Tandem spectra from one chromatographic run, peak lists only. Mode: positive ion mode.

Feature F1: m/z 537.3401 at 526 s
191.1063 16
191.1452 17
213.0768 17
220.0083 15
236.1249 100
237.1319 18
254.1400 20
281.3050 13
282.2837 14
296.1594 13
423.1910 12
455.2470 13
535.3217 43
537.3389 91

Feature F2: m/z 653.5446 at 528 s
219.1739 79
321.2519 27
322.2622 20
339.2622 29
353.2862 27
357.2791 77
375.2848 28
471.2318 31
551.3937 18
583.3615 59
636.5262 32
639.4245 100
651.4404 55
653.5446 52

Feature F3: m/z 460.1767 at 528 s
194.0778 4
209.1335 28
215.1491 6
222.1042 14
236.1213 5
237.1261 100
238.1307 28
278.1659 5
279.1797 5
293.1891 34
294.1916 7
356.1153 37
357.1177 12
460.1740 10

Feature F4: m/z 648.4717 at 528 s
233.1725 14
291.2273 23
310.3067 15
324.3263 100
325.3329 45
346.1630 15
347.2137 15
351.1356 16
351.2950 17
353.1606 17
403.3300 22
543.4373 15
598.3209 14
646.4285 29

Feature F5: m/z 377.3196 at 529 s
171.1145 9
173.1297 5
185.1342 11
195.1146 12
197.1279 14
236.1436 5
237.1677 10
249.1617 5
251.1921 6
252.1861 6
253.2085 6
334.1487 6
356.2589 5
377.3224 100

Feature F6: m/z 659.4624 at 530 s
239.1396 42
389.2530 81
447.2905 83
448.2973 48
487.3125 27
505.3358 84
506.3397 30
563.3734 100
621.4106 29
621.4424 31
622.4229 38
656.5639 38
657.3817 58
657.4136 55

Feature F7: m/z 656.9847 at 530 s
233.1727 42
313.1970 44
331.2039 64
340.2618 29
389.2525 95
425.3123 37
447.2893 100
505.3294 80
506.3344 36
563.3802 62
619.3970 34
621.4120 52
653.5421 56
654.5514 58

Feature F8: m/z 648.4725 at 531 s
207.2212 19
233.1766 62
279.2307 19
351.2975 40
353.2061 18
367.2750 40
369.3218 33
377.3137 33
395.3362 29
479.2693 45
590.3972 23
645.4516 24
645.5616 20
646.4243 100

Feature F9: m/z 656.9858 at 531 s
291.2159 25
313.1985 21
331.2093 26
387.2256 18
389.2442 34
445.2746 23
447.2886 86
448.2933 44
505.3328 100
546.3524 20
563.3814 57
621.4181 53
622.4199 38
654.5616 30

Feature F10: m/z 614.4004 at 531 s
167.9909 19
184.0947 20
191.1393 100
192.1474 37
239.1373 20
295.2047 62
317.2045 26
343.1970 28
347.1505 20
351.3047 19
447.2674 24
516.4994 22
519.3286 24
612.6017 22

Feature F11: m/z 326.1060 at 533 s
165.9836 8
166.9872 6
167.9745 5
199.9660 100
199.9988 8
200.9679 28
201.9593 13
202.9626 4
214.0090 6
225.1264 4
241.2286 5
242.2457 18
243.2628 7

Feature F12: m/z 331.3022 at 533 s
202.9663 22
203.9582 32
241.1973 100
242.1994 41
245.1575 17
323.2107 8
329.1910 24

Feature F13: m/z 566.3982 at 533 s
191.1425 100
192.1477 14
220.1009 12
239.1393 61
240.1532 22
282.2904 11
311.3091 11
325.2486 11
337.2131 20
351.2628 32
396.2584 11
399.2597 60
400.2701 15
401.2696 13

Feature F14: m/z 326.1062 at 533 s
166.9865 19
199.9668 100
200.9672 8
201.9576 12
226.2195 4
261.8956 4

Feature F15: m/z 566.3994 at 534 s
175.1066 11
191.1136 12
191.1450 85
192.1417 16
192.9962 11
239.1390 24
240.1514 29
290.2007 10
311.1918 11
352.2728 24
399.2649 100
400.2744 22
415.2549 10
471.3244 13

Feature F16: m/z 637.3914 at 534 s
211.0964 85
212.0966 20
217.1576 17
248.1726 26
262.1076 19
290.1757 19
322.2707 17
367.2984 24
385.3121 50
523.2511 22
574.3903 32
577.3819 28
635.3755 31
637.3894 100

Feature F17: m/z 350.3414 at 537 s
177.1609 6
184.1745 12
194.1860 7
199.1859 6
210.1818 6
226.2511 23
233.2301 9
246.2270 9
247.1417 7
250.2537 9
251.2310 20
268.2621 23
305.7685 7
350.3448 100

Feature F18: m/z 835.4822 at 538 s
216.1336 1
263.2336 1
575.5009 2
576.4999 2
577.5092 1
578.5170 1
663.3254 2
689.5287 1
745.4710 1
774.5128 1
780.5577 1
808.0055 1
814.5077 2
835.4812 100

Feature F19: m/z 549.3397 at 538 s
183.0663 56
185.0797 63
191.1450 14
197.1381 14
213.1606 11
325.0861 29
376.2566 15
379.2104 34
437.2156 60
439.2311 47
489.3196 17
491.3348 52
547.3006 14
549.3430 100

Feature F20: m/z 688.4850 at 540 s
215.1729 25
233.1754 18
239.1321 23
291.2173 18
389.2488 40
549.4836 100
550.4933 42
563.3840 24
575.4618 34
575.5034 34
621.4089 56
679.4555 25
686.4386 23
688.4767 23

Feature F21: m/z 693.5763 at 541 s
228.0786 21
376.2837 23
397.3492 37
411.3253 42
412.3267 35
429.3289 42
549.4902 100
550.5015 29
575.2571 21
575.4990 29
679.4525 53
690.5678 50
691.4083 37
691.5688 24

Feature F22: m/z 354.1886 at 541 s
167.1084 4
169.9933 4
182.1214 2
228.0501 38
229.0503 7
238.0807 2
268.0792 23
269.0849 4
269.1056 3
283.0982 4
323.3162 2
329.1108 3
330.8164 2
354.1872 100

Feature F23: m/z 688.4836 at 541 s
389.2508 100
447.2866 66
448.2958 49
505.3397 62
533.3341 31
549.4865 78
550.4921 36
563.3691 74
575.4622 46
575.5026 34
621.4233 67
622.4129 35
633.4137 31
685.4775 38

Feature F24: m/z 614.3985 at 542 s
239.1399 14
265.1556 6
295.2022 47
296.2097 15
311.2896 7
312.2927 24
319.2227 7
335.2152 14
337.2320 11
343.2048 100
344.2068 26
519.3214 8
597.5502 11
612.2879 6

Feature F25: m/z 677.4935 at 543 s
173.0967 12
181.1020 12
338.3415 25
349.2706 22
365.2698 12
367.2659 20
381.1948 13
383.2770 15
385.3115 13
403.3157 15
548.3905 33
674.4575 100
675.3791 19
675.4642 73

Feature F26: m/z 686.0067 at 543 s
233.1771 39
313.1970 24
349.2644 50
389.2459 85
395.2280 27
447.2957 71
483.3401 25
503.3200 35
505.3340 100
563.3751 59
621.4100 34
679.4645 35
682.5771 43
683.5757 29

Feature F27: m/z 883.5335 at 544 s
219.1704 3
283.0150 2
305.9791 4
415.1764 4
416.1760 6
471.2297 7
472.2348 5
527.3000 4
528.3045 5
582.2333 3
584.3702 4
676.3491 4
881.5268 3
883.5299 100

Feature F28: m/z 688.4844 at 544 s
233.1814 44
313.1972 39
331.2075 28
389.2518 87
397.2228 24
429.2811 24
447.2932 100
503.3047 28
505.3356 58
549.4796 63
563.3697 55
575.5048 29
621.4224 41
679.4603 43

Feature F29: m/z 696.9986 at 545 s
233.1725 69
313.2027 36
331.2128 74
389.2500 63
447.2954 83
448.2980 46
505.3290 84
563.3781 78
621.4369 46
679.4584 52
693.4595 36
693.5775 36
694.4779 48
694.5826 100

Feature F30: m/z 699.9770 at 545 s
186.1235 5
331.2078 6
360.3221 5
389.2491 7
445.2720 4
447.2898 11
505.3346 18
563.3746 10
564.3758 10
603.5198 4
621.4152 5
679.4643 7
680.4647 4
699.9772 100

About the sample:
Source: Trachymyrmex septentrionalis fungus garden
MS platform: maXis
Sample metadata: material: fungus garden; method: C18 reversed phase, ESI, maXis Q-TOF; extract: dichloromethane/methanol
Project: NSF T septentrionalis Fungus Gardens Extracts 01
